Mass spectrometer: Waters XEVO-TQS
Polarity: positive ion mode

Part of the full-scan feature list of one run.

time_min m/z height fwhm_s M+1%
8.79 132.567 3.4e6 53 -
8.79 75.346 3.3e6 7 -
8.79 132.503 3.1e6 9 -
8.79 175.514 2.7e6 14 -
8.79 129.942 2.6e6 20 -
8.79 175.578 2.3e6 16 -
8.79 139.927 2.3e6 16 -
8.79 130.198 2.3e6 17 -
8.79 133.143 2.2e6 21 -
8.81 134.551 2.4e6 18 -
8.81 202.844 2.3e6 11 -
8.81 102.996 2.2e6 7 -
8.81 147.672 2.1e6 12 -
8.82 189.595 3.0e6 35 -
8.84 191.515 3.1e6 16 -
8.84 175.706 3.1e6 25 -
8.84 207.005 2.9e6 18 -
8.84 103.060 2.0e6 8 -
8.84 300.900 2.0e6 11 -
8.84 102.804 1.9e6 6 -
8.86 172.954 3.3e6 30 -
8.86 279.330 2.9e6 5 -
8.86 176.218 2.7e6 11 -
8.86 102.932 2.5e6 15 -
8.86 138.007 2.4e6 8 -
8.86 162.137 2.1e6 22 -
8.86 88.467 1.9e6 8 -
8.86 89.107 1.9e6 22 -
8.87 256.993 3.3e6 28 -
8.87 132.951 3.3e6 32 -
8.87 174.234 3.2e6 31 -
8.87 120.278 3.2e6 68 -
8.87 129.814 3.1e6 5 -
8.87 117.077 2.9e6 48 -
8.87 189.467 2.8e6 6 -
8.87 147.800 2.8e6 30 -
8.87 102.868 2.4e6 6 -
8.89 89.043 2.6e6 22 -
8.89 173.146 2.3e6 13 -
8.89 137.495 2.2e6 10 -
